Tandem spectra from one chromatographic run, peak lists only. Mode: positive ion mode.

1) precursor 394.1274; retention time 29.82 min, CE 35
376.258 : 60; 319.130 : 91; 308.049 : 22; 305.275 : 34; 265.076 : 999; 248.069 : 208; 215.906 : 21

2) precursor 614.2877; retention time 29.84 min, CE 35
604.842 : 208; 596.419 : 999; 595.064 : 156; 594.263 : 105; 593.477 : 339; 557.270 : 199; 551.469 : 135; 543.481 : 83; 511.442 : 174; 492.228 : 177; 481.265 : 380; 472.738 : 301; 467.181 : 348; 465.514 : 125; 463.914 : 70; 451.832 : 210; 440.294 : 132; 422.287 : 150; 406.053 : 139; 402.342 : 188; 390.100 : 87; 388.028 : 165; 342.221 : 69; 337.016 : 73; 326.317 : 81; 320.128 : 135; 289.013 : 87; 276.116 : 76

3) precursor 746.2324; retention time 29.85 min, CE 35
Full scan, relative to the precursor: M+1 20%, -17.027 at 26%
732.290 : 109; 729.707 : 35; 715.720 : 86; 711.223 : 83; 710.088 : 117; 699.674 : 42; 692.979 : 36; 684.311 : 50; 682.266 : 96; 656.827 : 89; 648.091 : 46; 627.345 : 87; 581.147 : 137; 562.762 : 109; 546.777 : 106; 527.033 : 160; 515.552 : 50; 505.104 : 36; 496.276 : 57; 434.940 : 54; 389.192 : 78; 370.858 : 134; 311.148 : 130; 310.280 : 79; 303.150 : 50; 287.171 : 73; 274.287 : 47; 260.941 : 999

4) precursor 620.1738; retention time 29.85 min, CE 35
602.286 : 59; 601.231 : 32; 577.827 : 47; 576.140 : 88; 574.332 : 29; 566.114 : 30; 522.364 : 29; 504.444 : 33; 500.520 : 36; 491.187 : 289; 490.569 : 66; 486.322 : 38; 458.124 : 999; 440.280 : 457; 423.187 : 33; 422.216 : 54; 416.117 : 117; 383.064 : 45; 365.391 : 44; 329.058 : 147; 311.209 : 780; 293.269 : 134; 283.025 : 214; 276.253 : 28; 265.226 : 95; 262.118 : 45; 245.094 : 34; 208.176 : 95

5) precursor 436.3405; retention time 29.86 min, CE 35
427.844 : 81; 426.930 : 49; 419.369 : 42; 418.114 : 290; 402.291 : 24; 401.059 : 22; 400.225 : 63; 392.196 : 29; 391.169 : 999; 382.371 : 27; 371.711 : 21; 361.335 : 49; 355.948 : 23; 344.376 : 25; 308.247 : 22; 307.130 : 151; 289.285 : 84; 279.046 : 51; 272.036 : 32; 263.189 : 47; 260.296 : 72; 257.229 : 24; 245.174 : 21; 241.055 : 25; 184.082 : 21; 149.035 : 82

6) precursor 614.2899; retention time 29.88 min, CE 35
599.867 : 777; 596.599 : 771; 595.738 : 999; 592.831 : 311; 587.207 : 329; 585.436 : 178; 570.515 : 146; 566.348 : 386; 548.307 : 617; 514.656 : 111; 498.794 : 331; 496.355 : 185; 484.059 : 116; 467.889 : 231; 457.979 : 124; 452.174 : 125; 433.975 : 153; 428.308 : 129; 427.308 : 133; 406.007 : 124; 395.023 : 273; 387.392 : 342; 385.245 : 166; 356.108 : 114; 320.268 : 196; 302.174 : 168; 285.315 : 296; 261.314 : 133

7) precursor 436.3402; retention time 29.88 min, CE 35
427.026 : 45; 419.470 : 49; 418.428 : 148; 417.819 : 35; 400.223 : 48; 392.159 : 29; 391.134 : 999; 382.207 : 46; 361.288 : 29; 339.865 : 20; 335.271 : 22; 307.367 : 29; 289.101 : 112; 278.962 : 41; 273.717 : 54; 245.085 : 59; 166.900 : 28; 148.922 : 67

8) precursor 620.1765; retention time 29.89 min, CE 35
602.379 : 35; 601.355 : 82; 548.996 : 37; 543.824 : 32; 529.910 : 39; 502.238 : 45; 500.253 : 28; 491.256 : 340; 490.654 : 37; 486.260 : 27; 482.695 : 26; 473.480 : 26; 458.186 : 999; 440.134 : 537; 422.259 : 71; 421.283 : 33; 417.275 : 56; 404.275 : 31; 365.102 : 130; 328.881 : 130; 311.234 : 783; 294.036 : 29; 293.130 : 145; 283.072 : 178; 265.089 : 52; 262.197 : 35; 233.939 : 39; 208.169 : 57

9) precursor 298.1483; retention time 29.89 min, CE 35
280.864 : 999; 280.202 : 216; 279.227 : 54; 162.896 : 86; 136.102 : 40; 118.866 : 55

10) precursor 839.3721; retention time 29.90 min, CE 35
821.663 : 102; 749.968 : 36; 749.350 : 198; 710.677 : 29; 707.421 : 999; 689.239 : 107; 676.745 : 28; 671.337 : 93; 653.284 : 25; 652.118 : 22; 646.311 : 22; 629.285 : 89; 620.336 : 35; 617.448 : 445; 599.344 : 51; 575.429 : 819; 539.439 : 51; 538.646 : 52; 521.591 : 42; 511.610 : 28; 508.909 : 34; 497.297 : 54; 485.417 : 272; 443.294 : 418; 395.023 : 27; 330.333 : 66

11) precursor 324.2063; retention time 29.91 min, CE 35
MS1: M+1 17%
306.173 : 22; 268.225 : 999; 212.141 : 34

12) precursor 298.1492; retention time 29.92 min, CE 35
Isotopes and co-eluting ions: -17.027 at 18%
288.859 : 24; 280.904 : 999; 280.178 : 241; 279.259 : 63; 257.118 : 24; 252.291 : 31; 162.895 : 87; 136.055 : 28; 118.987 : 71

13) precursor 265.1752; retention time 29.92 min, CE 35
256.280 : 330; 253.264 : 34; 249.982 : 29; 248.190 : 780; 247.127 : 999; 242.115 : 164; 237.271 : 180; 233.129 : 48; 229.790 : 116; 229.082 : 219; 223.945 : 215; 220.945 : 32; 220.188 : 573; 218.929 : 236; 215.149 : 89; 210.852 : 35; 209.010 : 164; 206.999 : 67; 193.119 : 84; 176.929 : 83; 169.106 : 41; 152.060 : 94; 148.996 : 114; 131.077 : 44; 123.093 : 39; 122.108 : 95; 116.917 : 31; 114.094 : 77

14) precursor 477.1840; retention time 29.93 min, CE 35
460.468 : 84; 459.278 : 999; 453.382 : 70; 446.797 : 43; 444.897 : 67; 440.967 : 46; 429.370 : 48; 415.294 : 252; 411.358 : 51; 397.214 : 103; 388.167 : 70; 379.155 : 53; 361.443 : 79; 347.142 : 404; 340.219 : 39; 329.093 : 57; 328.277 : 102; 326.708 : 35; 315.088 : 271; 314.151 : 59; 309.268 : 105; 308.382 : 109; 305.142 : 68; 301.209 : 50; 296.761 : 82; 280.015 : 84; 258.141 : 544; 228.870 : 77

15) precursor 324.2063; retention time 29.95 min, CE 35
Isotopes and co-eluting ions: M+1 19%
306.092 : 22; 268.174 : 999; 212.169 : 30

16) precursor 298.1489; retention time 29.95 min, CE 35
280.975 : 999; 279.191 : 45; 163.016 : 79; 118.948 : 48

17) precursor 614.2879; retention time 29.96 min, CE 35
597.165 : 102; 596.048 : 999; 583.006 : 96; 578.217 : 96; 568.665 : 121; 554.373 : 145; 521.282 : 100; 517.791 : 89; 516.725 : 63; 504.779 : 116; 489.151 : 71; 485.274 : 183; 484.397 : 359; 467.172 : 171; 452.118 : 162; 451.380 : 280; 449.345 : 71; 430.452 : 116; 424.515 : 76; 421.026 : 55; 395.182 : 188; 387.250 : 145; 382.116 : 97; 378.231 : 120; 355.077 : 82; 351.096 : 67; 341.366 : 53; 244.209 : 111

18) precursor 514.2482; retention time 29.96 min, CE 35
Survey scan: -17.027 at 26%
496.261 : 937; 478.676 : 375; 477.265 : 147; 469.308 : 65; 468.194 : 327; 460.153 : 98; 440.255 : 76; 433.189 : 91; 429.110 : 282; 428.118 : 363; 410.658 : 134; 398.115 : 56; 385.108 : 263; 383.820 : 160; 382.186 : 176; 377.255 : 53; 352.358 : 183; 338.782 : 708; 334.273 : 69; 320.938 : 253; 316.983 : 56; 316.123 : 89; 293.232 : 55; 267.251 : 334; 266.116 : 999; 249.212 : 236; 248.233 : 839; 232.107 : 76

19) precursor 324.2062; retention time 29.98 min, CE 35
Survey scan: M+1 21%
268.160 : 999; 212.190 : 37

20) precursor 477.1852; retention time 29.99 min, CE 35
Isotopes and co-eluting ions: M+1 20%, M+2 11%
468.053 : 34; 460.440 : 43; 459.286 : 999; 458.497 : 152; 447.269 : 32; 441.316 : 97; 440.322 : 46; 429.217 : 32; 416.803 : 54; 415.260 : 128; 411.237 : 49; 397.347 : 59; 396.127 : 34; 388.239 : 116; 359.289 : 52; 348.160 : 53; 347.125 : 255; 345.245 : 48; 329.364 : 60; 315.198 : 172; 312.064 : 61; 309.171 : 67; 308.186 : 124; 297.125 : 61; 290.848 : 37; 280.293 : 38; 258.053 : 448; 175.189 : 34

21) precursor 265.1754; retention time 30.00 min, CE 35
263.106 : 33; 256.260 : 35; 248.165 : 191; 247.167 : 999; 242.808 : 34; 242.205 : 33; 236.990 : 47; 235.232 : 44; 229.182 : 81; 223.743 : 167; 221.062 : 121; 220.123 : 617; 219.000 : 215; 209.155 : 41; 208.161 : 72; 193.149 : 62; 181.092 : 31; 176.982 : 72; 173.005 : 45; 169.066 : 82; 166.178 : 33; 165.120 : 31; 148.928 : 40; 147.118 : 31; 146.127 : 31; 124.888 : 34; 122.962 : 42; 120.986 : 32

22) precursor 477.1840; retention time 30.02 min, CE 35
467.802 : 83; 460.240 : 147; 459.233 : 999; 445.924 : 32; 441.216 : 83; 432.392 : 35; 429.262 : 67; 415.365 : 93; 405.021 : 34; 397.303 : 154; 395.833 : 61; 388.172 : 57; 379.304 : 50; 372.112 : 30; 359.090 : 99; 347.269 : 259; 345.271 : 45; 343.045 : 30; 338.161 : 54; 328.133 : 37; 315.175 : 155; 313.771 : 33; 308.215 : 185; 297.117 : 30; 280.311 : 65; 258.143 : 569; 223.121 : 34; 175.043 : 44

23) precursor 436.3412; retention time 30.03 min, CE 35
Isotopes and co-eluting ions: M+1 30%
426.920 : 51; 420.499 : 36; 418.283 : 353; 400.168 : 76; 391.182 : 999; 374.438 : 21; 361.324 : 48; 332.071 : 48; 307.336 : 22; 306.724 : 38; 289.066 : 151; 273.986 : 24; 272.181 : 28; 148.910 : 22

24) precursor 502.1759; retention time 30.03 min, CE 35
489.523 : 22; 485.275 : 31; 484.347 : 123; 466.539 : 24; 456.352 : 53; 449.395 : 21; 435.813 : 26; 424.995 : 309; 424.349 : 215; 406.855 : 480; 405.784 : 112; 404.948 : 24; 388.971 : 32; 384.091 : 37; 370.381 : 55; 340.101 : 47; 323.806 : 35; 319.309 : 30; 309.237 : 31; 303.062 : 21; 248.882 : 999; 231.094 : 161; 169.913 : 31

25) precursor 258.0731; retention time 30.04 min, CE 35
249.018 : 184; 242.183 : 51; 241.257 : 165; 240.159 : 999; 239.202 : 340; 234.760 : 54; 231.280 : 30; 230.231 : 85; 217.934 : 74; 217.040 : 575; 214.997 : 90; 212.109 : 167; 211.141 : 93; 210.050 : 181; 200.039 : 236; 197.108 : 84; 196.121 : 48; 188.974 : 37; 187.896 : 44; 187.137 : 74; 186.115 : 44; 180.778 : 78; 175.101 : 29; 169.048 : 176; 163.048 : 40; 157.049 : 38; 127.942 : 237; 87.990 : 47

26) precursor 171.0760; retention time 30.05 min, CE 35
159.023 : 66; 154.140 : 84; 152.987 : 327; 150.057 : 122; 143.078 : 240; 138.987 : 753; 130.046 : 999; 126.033 : 59; 125.008 : 43; 112.921 : 28; 110.888 : 35; 109.096 : 91; 98.971 : 23; 89.041 : 845; 83.110 : 23; 71.979 : 106

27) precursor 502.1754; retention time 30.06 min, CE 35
485.158 : 30; 484.472 : 82; 483.871 : 59; 467.212 : 33; 466.175 : 30; 448.329 : 25; 440.202 : 28; 428.352 : 28; 426.134 : 27; 425.201 : 142; 424.501 : 342; 407.020 : 311; 406.285 : 190; 405.289 : 35; 388.844 : 24; 373.205 : 49; 370.224 : 62; 355.110 : 42; 308.997 : 27; 308.010 : 48; 248.999 : 999; 231.169 : 108

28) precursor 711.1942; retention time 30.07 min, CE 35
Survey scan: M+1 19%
694.557 : 329; 693.464 : 370; 692.562 : 945; 682.705 : 162; 672.835 : 193; 668.009 : 999; 666.957 : 241; 640.451 : 192; 620.951 : 627; 603.544 : 176; 581.270 : 286; 579.470 : 432; 578.346 : 684; 564.381 : 192; 563.351 : 417; 500.448 : 371; 498.550 : 193; 490.988 : 884; 485.156 : 160; 483.116 : 347; 481.197 : 249; 473.545 : 240; 441.277 : 219; 425.452 : 224; 416.912 : 810; 373.439 : 280; 287.308 : 402; 251.156 : 172

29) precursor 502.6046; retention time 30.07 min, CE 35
485.240 : 95; 484.292 : 89; 481.415 : 46; 459.668 : 21; 449.166 : 30; 429.472 : 21; 424.989 : 385; 424.265 : 309; 406.745 : 794; 405.448 : 68; 392.972 : 31; 373.219 : 50; 371.187 : 24; 341.149 : 21; 308.751 : 79; 248.925 : 999; 231.119 : 92

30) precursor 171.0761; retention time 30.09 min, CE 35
158.808 : 60; 155.958 : 22; 154.047 : 55; 153.050 : 407; 150.199 : 162; 143.030 : 206; 138.955 : 724; 129.935 : 999; 128.949 : 69; 125.088 : 50; 112.889 : 39; 110.936 : 34; 109.081 : 82; 89.054 : 613; 72.044 : 94

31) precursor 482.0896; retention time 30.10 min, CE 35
473.494 : 43; 464.262 : 448; 463.522 : 120; 453.033 : 28; 450.304 : 33; 440.002 : 28; 436.138 : 27; 434.958 : 21; 428.734 : 33; 417.467 : 48; 395.981 : 22; 395.213 : 20; 383.348 : 22; 361.282 : 48; 353.185 : 158; 352.133 : 999; 350.814 : 52; 348.045 : 20; 343.308 : 28; 335.175 : 29; 320.257 : 57; 319.115 : 43; 262.146 : 24

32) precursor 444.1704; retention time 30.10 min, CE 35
435.507 : 37; 434.866 : 37; 431.132 : 52; 426.952 : 83; 426.038 : 182; 425.167 : 35; 417.376 : 29; 408.958 : 195; 406.830 : 28; 399.167 : 35; 398.121 : 54; 390.981 : 32; 381.007 : 999; 380.017 : 67; 362.972 : 277; 345.002 : 156; 344.151 : 27; 332.007 : 27; 327.896 : 30; 326.852 : 35; 315.208 : 28; 314.248 : 36; 281.957 : 62; 276.978 : 433; 248.881 : 29; 247.186 : 32; 231.202 : 31; 196.872 : 29

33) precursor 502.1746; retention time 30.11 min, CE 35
493.136 : 43; 489.469 : 27; 485.585 : 22; 484.411 : 129; 483.462 : 64; 471.870 : 26; 466.484 : 25; 456.057 : 49; 440.291 : 20; 425.145 : 132; 424.428 : 465; 420.322 : 20; 414.224 : 26; 412.415 : 31; 406.836 : 613; 405.845 : 148; 375.680 : 23; 370.276 : 34; 323.992 : 31; 322.844 : 41; 248.870 : 999; 231.075 : 104

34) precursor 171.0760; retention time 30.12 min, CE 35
159.159 : 43; 156.125 : 42; 153.996 : 89; 152.961 : 446; 150.145 : 88; 142.951 : 369; 139.040 : 968; 129.923 : 999; 125.960 : 23; 124.947 : 62; 112.964 : 47; 110.887 : 39; 109.038 : 57; 106.949 : 44; 89.050 : 763; 71.946 : 78

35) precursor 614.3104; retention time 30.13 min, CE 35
600.532 : 323; 596.368 : 999; 590.978 : 171; 530.970 : 249; 499.330 : 255; 496.000 : 150; 495.221 : 123; 485.809 : 257; 485.192 : 192; 484.281 : 175; 477.520 : 171; 469.732 : 386; 468.328 : 259; 467.667 : 243; 465.067 : 133; 452.271 : 467; 394.919 : 157; 387.472 : 180; 344.178 : 158; 341.056 : 171; 331.023 : 421; 303.020 : 166; 290.128 : 158; 251.034 : 132; 249.181 : 176; 235.999 : 118; 228.259 : 141; 217.061 : 254

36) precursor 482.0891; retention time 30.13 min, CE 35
473.942 : 31; 473.334 : 40; 472.474 : 24; 464.228 : 581; 463.324 : 190; 435.083 : 66; 428.417 : 23; 409.775 : 26; 393.214 : 40; 380.702 : 26; 365.169 : 26; 361.268 : 43; 358.878 : 25; 353.145 : 163; 352.099 : 999; 343.107 : 24; 335.082 : 58; 333.014 : 37; 322.767 : 42; 320.029 : 45; 319.143 : 29; 318.107 : 59; 317.137 : 25; 311.310 : 28; 302.711 : 64; 284.198 : 34; 222.849 : 42

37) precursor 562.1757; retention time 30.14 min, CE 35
544.753 : 382; 544.091 : 999; 543.284 : 313; 530.530 : 165; 526.194 : 117; 516.189 : 156; 513.618 : 124; 502.461 : 128; 500.222 : 118; 486.560 : 130; 482.247 : 179; 477.452 : 115; 473.399 : 111; 464.166 : 432; 425.256 : 593; 414.134 : 183; 400.123 : 250; 390.331 : 128; 389.035 : 182; 368.877 : 140; 363.413 : 185; 351.044 : 637; 346.028 : 123; 345.219 : 201; 332.933 : 128; 328.247 : 153; 255.210 : 372; 231.099 : 253

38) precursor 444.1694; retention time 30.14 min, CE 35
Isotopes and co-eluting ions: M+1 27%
435.461 : 51; 433.763 : 53; 427.002 : 122; 426.318 : 338; 416.933 : 38; 412.654 : 39; 408.937 : 305; 407.280 : 41; 400.291 : 45; 397.865 : 32; 390.735 : 34; 381.031 : 999; 380.311 : 224; 363.041 : 423; 361.208 : 31; 345.129 : 316; 344.246 : 68; 331.056 : 29; 317.048 : 44; 312.142 : 50; 308.174 : 32; 282.204 : 217; 276.954 : 681; 264.178 : 34; 259.089 : 37; 255.284 : 43; 247.127 : 39; 212.254 : 40

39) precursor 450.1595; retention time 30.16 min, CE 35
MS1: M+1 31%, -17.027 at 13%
432.990 : 130; 432.242 : 905; 431.235 : 346; 406.411 : 290; 405.285 : 999; 356.159 : 523; 338.882 : 498; 328.213 : 136; 321.054 : 883; 320.184 : 235; 318.142 : 414; 317.175 : 264; 312.143 : 116; 305.214 : 171; 303.167 : 140; 300.902 : 480; 295.131 : 298; 270.705 : 210; 269.838 : 111; 258.954 : 228; 258.116 : 172; 257.274 : 203; 253.013 : 148; 217.103 : 143; 199.175 : 121; 174.973 : 109; 162.867 : 174; 138.969 : 113

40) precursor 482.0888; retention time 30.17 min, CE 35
472.973 : 24; 465.441 : 30; 464.281 : 410; 463.271 : 97; 450.310 : 29; 446.195 : 35; 445.213 : 27; 435.312 : 21; 433.023 : 41; 418.180 : 28; 406.197 : 25; 394.202 : 32; 393.171 : 40; 392.102 : 25; 389.888 : 22; 366.253 : 24; 365.298 : 23; 361.207 : 36; 359.287 : 29; 353.125 : 139; 352.167 : 999; 349.141 : 33; 343.292 : 75; 335.322 : 22; 329.351 : 33; 320.192 : 44; 319.240 : 57; 303.178 : 27

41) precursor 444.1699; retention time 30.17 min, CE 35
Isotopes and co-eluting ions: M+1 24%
434.723 : 113; 427.003 : 170; 426.288 : 354; 425.297 : 147; 421.463 : 43; 417.501 : 37; 409.031 : 205; 408.218 : 48; 380.856 : 999; 362.963 : 439; 345.048 : 270; 344.421 : 52; 325.227 : 24; 317.189 : 65; 314.159 : 30; 312.120 : 51; 297.139 : 35; 296.311 : 71; 282.185 : 150; 281.218 : 76; 279.351 : 25; 276.980 : 471; 264.241 : 34; 249.194 : 30; 231.063 : 49; 211.995 : 43; 197.040 : 28; 164.825 : 24

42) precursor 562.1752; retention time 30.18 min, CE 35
546.694 : 78; 544.385 : 999; 543.466 : 423; 526.301 : 85; 518.062 : 103; 516.172 : 301; 508.927 : 77; 487.152 : 182; 482.255 : 102; 443.398 : 196; 442.216 : 184; 441.039 : 117; 429.414 : 198; 425.357 : 288; 424.406 : 108; 407.974 : 117; 407.266 : 116; 400.865 : 134; 392.396 : 78; 384.104 : 101; 374.266 : 212; 369.079 : 142; 363.398 : 96; 350.824 : 315; 341.102 : 111; 308.026 : 101; 244.959 : 116; 231.022 : 323

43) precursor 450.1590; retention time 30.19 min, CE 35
432.466 : 385; 421.469 : 68; 406.129 : 180; 405.243 : 311; 403.328 : 69; 387.409 : 58; 375.162 : 54; 364.147 : 69; 356.197 : 538; 338.920 : 627; 321.060 : 999; 318.178 : 54; 317.376 : 112; 312.051 : 71; 305.348 : 103; 303.051 : 155; 300.912 : 175; 295.067 : 71; 287.298 : 125; 270.820 : 74; 270.143 : 94; 259.127 : 101; 258.129 : 56; 231.090 : 55; 199.198 : 71; 162.980 : 330; 149.981 : 92; 145.021 : 111

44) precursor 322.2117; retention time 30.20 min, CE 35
305.300 : 999; 304.354 : 127; 265.231 : 54; 251.202 : 202; 248.136 : 230; 234.124 : 383; 177.075 : 117; 155.122 : 83; 146.147 : 36

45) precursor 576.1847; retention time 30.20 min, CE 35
558.130 : 113; 557.420 : 45; 530.225 : 30; 501.301 : 81; 486.308 : 28; 447.051 : 341; 443.248 : 48; 429.263 : 35; 412.228 : 21; 343.991 : 47; 308.181 : 863; 289.992 : 26; 269.154 : 999; 239.146 : 138; 233.156 : 77; 205.100 : 30; 192.989 : 162; 179.002 : 89; 175.124 : 72

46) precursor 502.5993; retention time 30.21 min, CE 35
485.270 : 355; 484.382 : 741; 467.277 : 119; 466.389 : 135; 457.167 : 62; 441.359 : 76; 440.343 : 111; 438.496 : 86; 425.020 : 435; 424.357 : 207; 407.236 : 113; 406.420 : 475; 402.461 : 59; 388.831 : 75; 385.981 : 52; 373.094 : 139; 372.059 : 52; 370.063 : 137; 340.250 : 54; 335.326 : 61; 323.212 : 167; 322.228 : 54; 309.061 : 103; 308.238 : 122; 277.078 : 84; 269.229 : 53; 248.967 : 999; 230.971 : 380

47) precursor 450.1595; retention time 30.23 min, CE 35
433.267 : 37; 432.333 : 195; 431.289 : 154; 426.880 : 59; 406.251 : 114; 405.268 : 96; 404.358 : 47; 356.202 : 496; 338.953 : 449; 329.312 : 76; 320.902 : 999; 320.276 : 87; 319.341 : 58; 317.041 : 62; 305.177 : 105; 302.767 : 64; 301.062 : 75; 294.936 : 44; 287.968 : 75; 274.267 : 31; 270.898 : 41; 270.111 : 66; 268.259 : 31; 180.154 : 32; 177.109 : 37; 162.947 : 135; 150.066 : 31; 144.813 : 51

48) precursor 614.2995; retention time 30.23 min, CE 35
605.962 : 187; 596.652 : 382; 595.970 : 999; 569.002 : 199; 560.378 : 225; 549.042 : 253; 544.724 : 371; 539.097 : 183; 534.284 : 169; 523.740 : 324; 505.759 : 582; 499.167 : 192; 495.500 : 402; 488.537 : 168; 485.377 : 896; 484.457 : 243; 482.157 : 233; 481.477 : 216; 475.476 : 312; 468.476 : 288; 467.391 : 410; 452.194 : 469; 451.307 : 292; 438.300 : 894; 436.535 : 240; 434.406 : 229; 396.325 : 447; 378.044 : 262

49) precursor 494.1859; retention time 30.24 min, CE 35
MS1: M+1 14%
476.448 : 231; 475.557 : 160; 458.235 : 227; 365.073 : 224; 364.171 : 135; 363.275 : 73; 356.239 : 130; 346.995 : 58; 338.819 : 624; 332.205 : 77; 330.961 : 42; 324.092 : 49; 320.864 : 999; 319.945 : 112; 314.180 : 177; 306.128 : 197; 303.033 : 91; 300.850 : 322; 278.993 : 48; 265.208 : 185; 247.090 : 212; 229.093 : 110; 204.955 : 243; 187.061 : 93; 179.103 : 48; 176.990 : 151; 162.993 : 254; 144.979 : 129

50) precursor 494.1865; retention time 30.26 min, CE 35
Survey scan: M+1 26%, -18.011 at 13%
476.250 : 218; 475.330 : 50; 458.289 : 122; 365.268 : 92; 364.251 : 65; 363.202 : 100; 356.288 : 71; 339.076 : 549; 332.191 : 103; 320.955 : 999; 320.224 : 158; 318.238 : 64; 314.262 : 195; 306.164 : 190; 302.932 : 72; 300.957 : 301; 284.843 : 43; 279.090 : 110; 265.116 : 210; 247.047 : 143; 229.014 : 103; 204.986 : 130; 195.002 : 38; 187.041 : 144; 176.993 : 123; 162.874 : 216; 159.010 : 43; 144.962 : 121

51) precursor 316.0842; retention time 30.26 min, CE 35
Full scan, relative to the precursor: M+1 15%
299.255 : 39; 298.127 : 94; 297.287 : 44; 288.131 : 35; 270.230 : 25; 195.010 : 410; 121.994 : 999

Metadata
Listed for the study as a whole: Petroselinum crispum, blank sample
Mass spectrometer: LTQ-FT (Thermo Fisher Scientific)
Sample: treatment: cultivation shelf grown; cultivar: Paramount; tissue: root; organism: Petroselinum crispum
Title: LC-MS analysis of parsley
